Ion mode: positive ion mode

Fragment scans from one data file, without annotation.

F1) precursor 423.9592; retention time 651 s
343.1945 | 100
369.2103 | 45
274.9753 | 32
86.0965 | 29
256.9649 | 19
344.1980 | 18
370.2133 | 7
368.1986 | 7
163.0155 | 7
382.9283 | 7
374.9391 | 7
367.1944 | 6
369.9227 | 6
349.9141 | 6
345.2083 | 6
360.9171 | 6
104.9925 | 6
321.2097 | 5
98.9755 | 5
124.9999 | 5
338.9667 | 5
292.9846 | 5
234.9606 | 5
283.9696 | 4
297.9919 | 4
415.2980 | 4
216.9501 | 4
341.1788 | 4
341.9653 | 4
181.0266 | 4
339.2199 | 4
313.2042 | 3

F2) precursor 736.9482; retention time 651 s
572.9426 | 100
338.9677 | 84
414.9536 | 64
256.9648 | 52
274.9754 | 44
496.9568 | 32
420.9710 | 32
654.9490 | 24
104.9924 | 19
262.9817 | 14
432.9644 | 14
578.9614 | 9
180.9786 | 8
496.9066 | 8
297.9910 | 5
455.9797 | 4
356.9789 | 4
292.9851 | 4

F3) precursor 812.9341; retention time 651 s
572.9423 | 100
414.9535 | 72
256.9647 | 48
274.9754 | 42
730.9312 | 35
338.9675 | 21
432.9639 | 15
496.9561 | 10
488.9212 | 6
496.9055 | 6
292.9860 | 4
297.9910 | 4
654.9526 | 4
654.8864 | 3
455.9805 | 3

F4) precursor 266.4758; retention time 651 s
104.9924 | 100
186.9956 | 20
234.9608 | 17
98.9756 | 14
194.9453 | 11
176.9353 | 10
212.9564 | 7
224.9442 | 6
252.9706 | 6
216.9499 | 6
116.9861 | 5
203.9511 | 5
224.0986 | 4
261.8715 | 4
243.9540 | 3
77.0455 | 3
87.0862 | 3

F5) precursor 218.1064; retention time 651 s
98.9754 | 100
116.9859 | 54
194.9457 | 38
176.9350 | 26
117.0223 | 24
176.9895 | 18
212.9559 | 17
195.0005 | 14
158.0488 | 13
158.0122 | 11
56.9648 | 11
99.9790 | 11
134.9963 | 10
135.0329 | 10
140.0019 | 8
97.9914 | 8
176.0231 | 7
117.9892 | 7
218.1084 | 5
58.9607 | 5
134.1625 | 5

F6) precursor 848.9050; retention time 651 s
532.9272 | 100
374.9386 | 54
690.9164 | 33
392.9492 | 19
234.9600 | 6
216.9498 | 4

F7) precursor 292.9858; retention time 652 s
98.9756 | 100
116.9861 | 70
233.0524 | 68
251.0620 | 64
250.9312 | 47
274.9761 | 40
209.0156 | 36
268.9404 | 31
255.2068 | 28
264.8575 | 28
118.0021 | 27
269.0013 | 26

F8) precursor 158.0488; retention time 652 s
98.9754 | 100
116.9859 | 41
134.9966 | 7
56.9648 | 5
140.0020 | 4

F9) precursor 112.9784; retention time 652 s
71.9519 | 100
112.9786 | 4
90.0010 | 3

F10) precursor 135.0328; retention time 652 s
93.0370 | 100
56.9648 | 9
75.0263 | 7
117.0223 | 6
57.0866 | 5
111.1229 | 5
53.0403 | 4

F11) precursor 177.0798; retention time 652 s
117.0224 | 100
98.9754 | 76
135.0331 | 54
116.9859 | 40
56.9650 | 37
115.0067 | 18
75.9449 | 12
73.9595 | 12
100.8741 | 12
124.9107 | 10

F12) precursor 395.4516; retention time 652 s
274.9755 | 100
256.9646 | 63
234.9603 | 42
334.9239 | 38
216.9498 | 26
312.9198 | 21
292.9861 | 19
352.9346 | 19
294.9091 | 18
98.9754 | 17
374.9393 | 14
252.9709 | 13
392.9497 | 10
116.9860 | 7
297.9917 | 6
361.9402 | 6
317.0230 | 6
330.9297 | 5
80.9478 | 5
335.9293 | 5
64.9775 | 4
176.9354 | 4
222.9672 | 4
275.9806 | 4
332.3984 | 3
235.9632 | 3
360.9033 | 3

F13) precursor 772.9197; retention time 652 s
532.9276 | 100
374.9388 | 67
690.9170 | 39
392.9495 | 19
216.9498 | 6
234.9604 | 6
614.9307 | 5
256.9647 | 4
415.9657 | 3

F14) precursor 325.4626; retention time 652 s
274.9753 | 100
282.9654 | 88
180.9782 | 56
264.9549 | 52
256.9653 | 52
98.9752 | 51
260.9593 | 44
216.9499 | 39
116.9860 | 39
262.9488 | 36
252.9718 | 34
260.9951 | 34
242.9491 | 33
303.0087 | 29
168.0027 | 29
307.1159 | 28
154.0136 | 26
317.1451 | 25
200.0262 | 24
99.1024 | 24

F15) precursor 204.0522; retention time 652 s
163.9685 | 100
181.9791 | 52
119.9787 | 26
140.9525 | 9
163.0279 | 6
78.9521 | 6
163.0183 | 6
122.9419 | 5
158.9631 | 5
159.0078 | 4
181.0289 | 4
140.9973 | 4

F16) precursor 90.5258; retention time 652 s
79.0179 | 100
70.0127 | 25
56.9649 | 25
88.0233 | 17
77.0129 | 10

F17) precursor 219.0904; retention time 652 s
98.9754 | 100
116.9860 | 55
134.9966 | 14
177.0437 | 12
140.0020 | 10
159.0331 | 7
216.9498 | 7
184.9785 | 7
158.0127 | 5
135.0329 | 5
175.0645 | 4
56.9648 | 3

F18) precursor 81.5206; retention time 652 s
79.0179 | 100
56.9648 | 46
70.0126 | 35

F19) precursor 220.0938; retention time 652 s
98.9755 | 100
198.9672 | 76
216.9778 | 75
180.9786 | 62
116.9861 | 42
198.9893 | 41
64.9774 | 34
158.0126 | 26
134.9966 | 24
140.0019 | 19
135.0330 | 11
158.0490 | 8
101.9501 | 7
120.9791 | 5
102.9685 | 4
157.0176 | 4
137.9712 | 4
200.0600 | 4
56.9649 | 4
76.0780 | 3
100.1003 | 3
174.9855 | 3

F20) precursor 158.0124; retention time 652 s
117.0223 | 100
98.9754 | 98
56.9648 | 86
135.0329 | 40
116.9860 | 34
97.9914 | 27
115.0067 | 9
140.0022 | 8
116.0018 | 7
158.0125 | 7
75.9447 | 4
84.0333 | 3
140.0388 | 3

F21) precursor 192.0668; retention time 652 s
169.9906 | 100
146.9745 | 41
128.9639 | 27
151.9800 | 20
98.9754 | 11
110.9533 | 8
116.9861 | 7
71.9520 | 4

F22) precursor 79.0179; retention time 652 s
79.0214 | 100
72.7225 | 42
75.4274 | 41
66.1301 | 40
72.7832 | 39
72.7806 | 39
57.2696 | 39
50.1813 | 38
58.5206 | 38
63.0974 | 37

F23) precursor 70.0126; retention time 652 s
52.0529 | 100
51.3515 | 95
53.3806 | 94
55.8833 | 88
64.0644 | 84

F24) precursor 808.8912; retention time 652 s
492.9126 | 100
334.9239 | 43
650.9018 | 38
352.9346 | 12
808.8908 | 10
374.9390 | 8
184.0734 | 4
146.9819 | 4

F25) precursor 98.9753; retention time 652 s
98.9755 | 100
56.9648 | 42
95.1741 | 3
81.6419 | 3
61.1154 | 3
55.7134 | 3
56.6255 | 3
57.3905 | 2

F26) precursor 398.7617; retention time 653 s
274.9753 | 100
319.1944 | 92
256.9646 | 57
337.2053 | 35
338.9676 | 21
86.0965 | 19
292.9860 | 16
297.9913 | 14
320.1978 | 13
360.2209 | 10
82.9449 | 8
313.2045 | 7
163.0157 | 7
317.0225 | 7
338.2096 | 5
180.9787 | 5
379.2511 | 4
98.9757 | 3
275.9788 | 3
398.7594 | 3

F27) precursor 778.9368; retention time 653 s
532.9270 | 100
614.9309 | 37
374.9387 | 36
696.9342 | 31
533.9314 | 16
104.9924 | 13
262.9816 | 11
697.9369 | 10
615.9343 | 9
392.9498 | 7
338.9670 | 7
456.9437 | 7
344.9849 | 7
256.9655 | 5
298.9536 | 4
672.5318 | 4
324.8124 | 4
572.9376 | 4
457.1275 | 4
420.9705 | 4
129.8801 | 4
573.9506 | 4
183.0434 | 4
320.3079 | 4
52.0693 | 4
345.9793 | 4
98.8905 | 3
598.5021 | 3
218.2662 | 3

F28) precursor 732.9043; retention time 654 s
492.9122 | 100
650.9013 | 54
334.9237 | 49
352.9345 | 12
374.9388 | 8
104.9921 | 4
510.9232 | 4
732.9059 | 3

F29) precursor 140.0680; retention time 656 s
98.9754 | 100
140.0682 | 87
116.9859 | 48
116.9720 | 21
117.0223 | 15
74.0964 | 14
56.9648 | 14
135.0328 | 11
134.9966 | 9
115.0066 | 6

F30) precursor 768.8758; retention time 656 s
452.8980 | 100
610.8870 | 52
768.8760 | 21
294.9091 | 16
470.9082 | 12
334.9238 | 11
492.9123 | 11
312.9198 | 10
104.9921 | 3
